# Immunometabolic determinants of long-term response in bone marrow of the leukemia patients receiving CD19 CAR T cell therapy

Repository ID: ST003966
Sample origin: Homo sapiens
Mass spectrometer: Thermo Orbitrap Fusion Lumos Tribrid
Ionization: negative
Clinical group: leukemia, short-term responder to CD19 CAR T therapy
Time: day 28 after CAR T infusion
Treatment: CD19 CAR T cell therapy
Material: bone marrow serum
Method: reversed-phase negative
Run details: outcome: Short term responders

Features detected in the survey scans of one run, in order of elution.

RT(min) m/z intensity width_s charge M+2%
1.50 406.9963 1.8e5 2 - -
1.50 197.0681 1.8e5 4 - -
1.51 242.9790 1.0e6 3 - -
1.51 203.0142 5.4e5 3 - -
1.51 343.9816 3.0e5 2 - -
1.51 187.9778 2.9e5 2 - -
1.51 240.9835 2.9e5 3 - -
1.51 266.9831 2.7e5 3 - -
1.51 229.9724 2.6e5 3 - -
1.51 312.0087 2.5e5 2 - -
1.51 123.9465 2.5e5 9 - -
1.51 524.9973 2.5e5 2 - -
1.51 311.0094 2.4e5 2 - -
1.51 155.9520 2.1e5 3 - -
1.51 234.9147 2.1e5 3 - -
1.51 267.9820 2.1e5 3 - -
1.51 367.9229 1.9e5 3 - -
1.52 160.8422 1.2e6 5 - -
1.52 159.8602 1.1e6 4 - -
1.52 258.9495 9.6e5 3 1 40
1.52 127.8703 8.2e5 4 - -
1.52 148.9802 6.1e5 3 - -
1.52 259.8162 5.5e5 5 - -
1.52 178.9205 4.0e5 3 - -
1.52 164.8364 3.7e5 5 - -
1.52 219.8455 3.6e5 4 - -
1.52 223.9182 3.5e5 4 - -
1.52 392.9453 3.4e5 2 - -
1.52 147.0300 3.3e5 5 - -
1.52 217.8834 3.2e5 3 - -
1.52 263.0085 3.1e5 3 - -
1.52 318.9611 2.8e5 3 - -
1.52 169.8993 2.4e5 3 - -
1.52 208.9737 2.2e5 4 - -
1.52 188.9494 2.2e5 4 - -
1.52 402.9742 2.0e5 2 - -
1.52 348.1020 1.9e5 3 - -
1.52 211.8939 1.9e5 4 - -
1.52 332.9914 1.8e5 2 - -
1.53 162.8393 1.1e6 5 - -
1.53 196.9571 1.1e6 4 - -
1.53 201.8021 7.1e5 4 - -
1.53 233.9470 5.6e5 4 - -
1.53 270.9578 3.9e5 5 - -
1.53 215.0328 3.4e5 7 - -
1.53 171.9469 3.2e5 4 - -
1.53 244.9583 2.0e5 4 - -
1.53 218.9824 1.8e5 4 - -
1.54 186.9285 4.1e5 4 - -
1.54 114.0263 2.6e5 4 - -
1.54 179.8415 2.3e5 3 - -
1.55 113.0213 6.1e5 2 - -
1.55 385.0552 5.6e5 4 1 -
1.55 359.9700 3.4e5 4 - -
1.55 337.9880 1.9e5 4 - -
1.56 328.9933 7.2e5 4 1 -
1.56 112.0147 3.6e5 2 - -
1.56 307.0587 2.9e5 4 - -
1.57 111.0088 1.1e6 2 - -
1.57 253.0035 1.0e6 6 1 30
1.57 274.9854 6.5e5 7 - -
1.57 319.9099 6.5e5 5 1 63
1.57 457.0433 4.8e5 5 1 -
1.57 316.9522 4.5e5 7 - -
1.57 487.9725 3.7e5 6 1 -
1.57 122.8942 3.5e5 9 - -
1.57 349.9886 3.1e5 4 - -
1.57 276.9824 2.1e5 6 - -
1.57 357.8835 1.9e5 5 - -
1.57 478.9778 1.8e5 5 - -
1.57 135.8948 1.8e5 5 - -
1.57 684.0247 1.8e5 5 - -
1.58 465.9906 1.3e6 5 1 6
1.58 456.9960 1.0e6 5 1 8
1.58 188.9801 7.9e5 5 - -
1.58 285.0142 5.0e5 7 - -
1.58 294.9700 4.3e5 5 - -
1.58 361.9494 2.8e5 7 - -
1.58 176.0281 2.8e5 5 - -
1.58 324.9596 2.7e5 6 - -
1.58 412.0731 2.4e5 5 - -
1.58 249.9721 2.2e5 7 - -
1.58 631.1135 2.2e5 4 - -
1.58 144.9235 2.2e5 7 - -
1.58 487.9254 1.9e5 5 - -
1.58 355.8866 1.9e5 5 - -
1.58 132.9235 1.9e5 7 - -
1.59 572.2801 7.1e5 3 1 -
1.59 203.9664 2.8e5 7 - -
1.59 483.9475 2.5e5 5 - -
1.59 304.9734 2.5e5 6 - -
1.59 239.9433 2.0e5 7 - -
1.59 627.0887 1.9e5 5 - -
1.60 431.0361 8.4e5 5 - -
1.60 314.9944 7.9e5 6 1 -
1.60 330.9726 7.6e5 6 1 -
1.60 217.0269 6.1e5 6 1 -
1.60 115.9208 5.1e5 7 1 -
1.60 177.0344 4.9e5 5 - -
1.60 136.8918 4.6e5 6 - -
1.60 100.9337 3.5e5 7 - -
1.60 263.0323 3.2e5 7 - -
1.60 336.9762 2.6e5 7 - -
1.60 248.9785 2.4e5 7 - -
1.60 293.0125 2.0e5 6 - -
1.60 426.9638 2.0e5 4 - -
1.60 367.9056 1.9e5 7 - -
1.60 132.0382 1.8e5 5 - -
1.61 256.9721 1.3e6 6 1 8
1.61 430.9889 1.1e6 5 1 9
1.61 461.9657 7.3e5 5 1 -
1.61 452.9709 6.1e5 5 1 -
1.61 405.0290 5.0e5 4 1 -
1.61 252.9471 4.6e5 5 - -
1.61 173.0092 3.2e5 5 - -
1.61 326.9474 2.9e5 5 - -
1.61 184.9549 2.8e5 5 - -
1.61 435.9586 2.7e5 4 - -
1.61 453.0181 2.6e5 5 - -
1.61 320.9439 2.5e5 6 - -
1.61 213.0016 2.1e5 6 - -
1.61 305.0183 2.0e5 2 - -
1.61 315.8848 1.8e5 5 - -
1.62 289.9369 9.0e5 5 - -
1.62 279.9079 5.9e5 5 - -
1.62 310.9693 2.4e5 5 - -
1.62 281.9049 1.9e5 6 - -
1.63 336.9291 3.3e5 7 - -
1.65 289.0679 1.3e6 2 1 -
1.65 429.0304 1.2e6 3 1 -
1.65 346.0694 6.4e5 3 - -
1.65 160.0616 6.4e5 5 - -
1.65 288.8769 5.1e5 4 - -
1.65 398.9811 3.2e5 3 - -
1.65 129.0194 2.8e5 5 - -
1.65 376.9990 2.7e5 3 - -
1.65 342.0442 2.7e5 3 - -
1.65 240.0224 2.5e5 2 - -
1.65 420.0831 2.4e5 3 - -
1.65 368.0513 2.4e5 2 - -
1.65 311.0499 2.4e5 3 - -
1.65 350.9949 2.2e5 2 - -
1.65 272.9576 2.1e5 4 - -
1.65 466.0412 2.0e5 3 - -
1.66 248.0541 1.2e6 3 1 -
1.66 334.0050 1.0e6 3 1 -
1.66 331.0913 8.9e5 2 - -
1.66 279.0597 8.8e5 2 - -
1.66 185.9940 8.5e5 3 - -
1.66 196.0227 7.6e5 4 - -
1.66 238.0254 6.8e5 3 - -
1.66 371.0364 5.4e5 2 - -
1.66 235.9681 4.6e5 4 - -
1.66 425.0055 4.2e5 3 - -
1.66 247.9847 3.7e5 2 - -
1.66 216.0990 3.7e5 3 - -
1.66 133.0506 2.9e5 4 - -
1.66 202.0485 2.6e5 2 - -
1.66 227.9605 2.6e5 3 - -
1.66 187.9911 2.5e5 2 - -
1.66 286.1747 2.3e5 3 - -
1.66 264.0101 2.3e5 3 - -
1.66 339.9612 2.0e5 2 - -
1.67 290.8740 5.4e5 4 - -
1.67 331.0198 2.6e5 4 - -
1.67 292.8711 1.8e5 4 - -
1.68 212.9108 3.5e5 7 - -
1.68 171.0412 2.9e5 3 - -
1.68 152.9782 2.6e5 5 - -
1.69 538.8736 1.3e6 3 1 7
1.69 507.8757 6.9e5 3 1 -
1.69 382.9401 6.7e5 4 1 -
1.69 674.8488 4.7e5 3 - -
1.69 411.8937 4.2e5 4 - -
1.69 410.9353 4.0e5 5 - -
1.69 334.9114 3.5e5 5 - -
1.69 439.8886 3.1e5 4 - -
1.69 429.8598 2.7e5 4 - -
1.70 384.9354 9.3e5 5 1 -
1.70 520.9104 2.9e5 4 - -
1.70 303.9136 2.3e5 7 - -
1.71 188.9077 7.5e5 7 - -
1.71 351.8435 6.5e5 4 - -
1.71 266.9237 6.3e5 6 - -
1.71 277.8211 5.7e5 6 - -
1.71 172.9372 5.5e5 14 - -
1.71 207.9312 5.0e5 7 - -
1.71 225.8975 4.8e5 6 - -
1.71 145.9309 4.3e5 16 - -
1.71 353.8405 3.7e5 5 - -
1.71 180.9733 3.6e5 7 - -
1.71 112.9795 2.7e5 7 - -
1.71 190.9047 2.5e5 7 - -
1.71 199.9362 2.4e5 16 1 -
1.71 154.9188 2.3e5 5 - -
1.71 154.9739 2.2e5 5 - -
1.71 142.9466 2.1e5 14 - -
1.71 333.8386 2.1e5 6 - -
1.71 272.8803 2.0e5 6 - -
1.71 160.9128 2.0e5 6 - -
1.71 227.8945 1.9e5 5 - -
1.71 190.9286 1.8e5 7 - -
1.72 170.9416 5.6e5 15 - -
1.72 174.9562 4.7e5 7 - -
1.72 197.9401 3.8e5 14 - -
1.72 196.9410 3.7e5 14 - -
1.72 215.8685 3.2e5 5 - -
1.72 309.9012 3.1e5 5 - -
1.72 219.8455 2.7e5 6 - -
1.72 200.9332 2.7e5 15 - -
1.72 125.8732 2.5e5 6 - -
1.72 164.9476 2.0e5 6 - -
1.72 164.8362 2.0e5 7 - -
1.72 283.8559 1.9e5 5 - -
1.72 248.9189 1.9e5 6 - -
1.72 239.9031 1.8e5 6 - -
1.73 207.8368 6.2e5 5 - -
1.73 205.8397 6.1e5 5 - -
1.73 217.8656 2.0e5 5 - -
1.73 221.8425 2.0e5 5 - -
1.73 209.8338 2.0e5 5 - -
1.73 231.8849 1.9e5 7 - -
1.74 255.8223 7.2e5 7 - -
1.74 257.8192 7.1e5 7 - -
1.74 241.8827 3.3e5 7 - -
1.75 204.8928 6.0e5 7 - -
1.75 117.9286 4.4e5 3 - -
1.76 112.9887 1.1e6 8 - -
1.76 112.9903 7.8e5 4 - -
1.76 211.0139 3.1e5 4 - -
1.76 112.9915 3.1e5 5 - -
1.77 179.0031 6.0e5 7 - -
1.77 189.0319 5.2e5 7 - -
1.77 201.8021 5.2e5 7 - -
1.77 189.0405 4.5e5 4 - -
1.77 255.9381 3.8e5 7 - -
1.77 123.0484 3.5e5 2 - -
1.77 181.0002 2.2e5 7 - -
1.77 193.8157 2.2e5 7 - -
1.77 296.9647 2.1e5 4 - -
1.78 265.9668 1.2e6 6 1 -
1.78 218.9484 7.5e5 6 - -
1.78 220.9454 3.3e5 6 - -
1.78 227.9811 2.7e5 6 - -
1.78 143.0264 2.3e5 6 - -
1.78 391.9903 2.0e5 5 1 -
1.78 257.0193 2.0e5 5 - -
1.79 267.0542 4.7e5 4 - -
1.79 281.0431 4.1e5 4 - -
1.79 309.0422 4.1e5 5 - -
1.79 339.0786 3.9e5 5 1 -
1.79 260.9622 3.3e5 6 - -
1.79 353.9665 2.9e5 5 - -
1.79 361.0134 2.2e5 5 - -
1.79 284.9577 2.0e5 6 - -
1.80 280.9390 1.1e6 5 1 25
1.80 287.0601 1.0e6 5 1 -
1.80 102.0276 8.3e5 4 1 -
1.80 202.9779 8.0e5 5 - -
1.80 239.9437 7.5e5 3 1 33
1.80 440.0417 6.9e5 3 1 -
1.80 134.8946 5.8e5 3 - -
1.80 331.9845 5.4e5 4 1 32
1.80 297.0151 5.4e5 3 - -
1.80 117.9287 5.2e5 65 - -
1.80 262.9757 5.2e5 6 - -
1.80 303.0269 4.9e5 3 - -
1.80 203.9669 4.7e5 5 - -
1.80 479.9869 4.4e5 3 1 -
1.80 471.0394 4.3e5 3 1 -
1.80 462.0238 4.2e5 4 1 -
1.80 403.0951 4.2e5 3 1 -
1.80 200.9824 3.9e5 4 - -
1.80 409.1122 3.7e5 3 - -
1.80 304.0276 3.4e5 3 - -
1.80 294.0125 3.3e5 3 - -
1.80 415.9575 3.0e5 3 - -
1.80 153.8686 2.9e5 15 - -
1.80 279.8906 2.9e5 5 - -
1.80 249.9034 2.8e5 5 - -
1.80 318.9976 2.8e5 3 - -
1.80 210.9404 2.7e5 6 - -
1.80 299.0160 2.6e5 4 - -
1.80 446.9552 2.3e5 4 - -
1.80 489.0028 2.2e5 3 - -
1.80 370.0080 2.2e5 5 - -
1.80 243.9140 1.9e5 5 - -
1.80 235.0373 1.8e5 4 - -
1.81 271.9233 1.3e6 5 - -
1.81 264.0718 3.6e5 3 - -
1.81 406.9625 3.0e5 4 1 -
1.82 119.0321 3.6e5 3 - -
1.82 155.8657 1.9e5 8 - -
1.82 226.9819 1.9e5 3 - -
1.83 117.0194 1.1e6 3 - -
1.83 302.9212 5.4e5 6 1 12
1.83 204.9968 2.3e5 7 - -
1.83 261.0530 2.0e5 3 - -
1.86 314.0666 4.4e5 4 1 -
1.87 232.0286 2.4e5 3 - -
1.88 289.9821 1.1e6 3 1 11
1.88 216.9094 7.2e5 18 - -
1.88 196.8852 4.2e5 22 - -
1.88 194.9276 3.6e5 18 - -
1.88 173.0092 3.6e5 5 - -
1.88 412.0614 3.3e5 3 - -
1.88 369.9388 2.9e5 4 1 13
1.88 154.9188 2.7e5 19 - -
1.88 326.9719 2.6e5 4 - -
1.88 357.9695 2.4e5 4 - -
1.88 273.9968 2.3e5 3 - -
1.88 258.0263 2.0e5 3 - -
1.88 238.0201 1.9e5 3 - -
1.91 257.8192 1.3e6 10 - -
1.91 164.9475 4.0e5 24 - -
1.92 162.8392 7.0e5 79 1 32
1.92 259.8162 4.2e5 13 - -
1.92 186.9295 2.3e5 30 - -
1.92 178.8937 2.2e5 12 - -
1.92 247.8390 2.1e5 18 - -
1.92 278.8366 2.0e5 11 - -
1.92 179.8412 1.9e5 9 - -
1.93 207.8367 1.2e6 7 - -
1.93 215.8685 6.3e5 7 - -
1.93 225.8974 5.1e5 9 - -
1.93 209.8338 4.3e5 7 - -
1.93 217.8656 4.1e5 7 - -
1.93 272.8802 3.1e5 9 - -
1.94 241.8826 7.7e5 11 - -
1.94 219.8455 5.5e5 10 - -
1.94 125.8732 4.4e5 8 - -
1.94 157.8631 3.9e5 9 - -
1.94 221.8425 3.7e5 10 - -
1.94 127.8703 2.6e5 9 - -
1.94 159.8602 2.2e5 9 - -
1.95 216.0336 8.1e5 4 1 4
1.95 160.8422 7.3e5 44 - -
1.95 176.8979 2.1e5 17 - -
1.95 265.8509 1.9e5 8 - -
2.00 130.0510 1.2e6 4 1 -
2.00 282.0053 1.9e5 6 - -
2.01 231.8991 2.1e5 5 - -
2.02 297.0097 9.5e5 3 1 8
2.02 259.9989 6.5e5 3 - -
2.02 253.9190 4.8e5 4 - -
2.02 229.0694 3.4e5 3 - -
2.02 262.9346 3.3e5 4 - -
2.02 287.9163 2.8e5 5 - -
2.02 219.0091 2.4e5 5 - -
2.02 271.0103 2.1e5 3 - -
2.02 200.9440 2.0e5 5 - -
2.02 348.9716 1.9e5 3 - -
2.02 377.0335 1.8e5 2 - -
2.02 370.9535 1.8e5 3 - -
2.03 171.0275 1.2e6 4 1 -
2.03 237.9338 7.4e5 4 - -
2.03 185.9626 6.8e5 5 - -
2.03 224.0790 6.7e5 4 1 -
2.03 202.9651 5.0e5 4 - -
2.03 103.0401 4.9e5 4 - -
2.03 222.9895 3.4e5 4 - -
2.03 232.9980 3.1e5 4 - -
2.03 290.9295 3.0e5 7 - -
2.03 160.9987 2.5e5 5 - -
2.03 239.9308 2.1e5 5 - -
2.04 376.0188 3.3e5 3 1 13
2.04 382.0988 2.2e5 3 - -
2.05 296.0620 5.3e5 4 1 18
2.05 333.0519 2.5e5 4 - -
2.06 287.0462 2.0e5 4 - -
2.07 326.9719 2.6e5 6 - -
2.08 412.0613 7.2e5 4 1 -
2.08 256.0307 4.8e5 4 - -
2.08 276.0175 3.8e5 5 1 20
2.08 357.9695 3.8e5 5 1 9
2.08 238.0201 3.5e5 4 - -
2.08 282.0302 3.4e5 4 - -
2.08 283.0293 3.0e5 5 - -
2.08 369.1147 3.0e5 4 1 -
2.08 334.0082 2.9e5 4 1 -
2.08 130.0873 2.8e5 5 - -
2.08 360.0992 2.5e5 3 - -
2.08 123.9464 1.9e5 6 - -
2.08 369.9388 1.9e5 6 1 17
2.09 258.0263 4.5e5 5 - -
2.09 273.9968 4.4e5 5 1 38
2.09 352.0131 2.8e5 5 - -
2.09 275.0098 2.4e5 5 - -
2.09 162.8935 2.2e5 230 - -
2.12 144.9235 2.2e5 47 - -
2.12 100.9336 2.2e5 46 - -
2.14 259.8162 2.8e5 28 - -
2.15 255.8223 7.6e5 29 - -
2.15 257.8193 7.5e5 28 - -
2.16 207.8368 1.0e6 26 - -
2.16 115.9207 3.1e5 46 - -
2.17 205.8398 1.1e6 26 - -
2.17 209.8338 3.3e5 27 - -
2.17 225.8974 6.0e5 31 - -
2.17 219.8455 5.0e5 29 - -
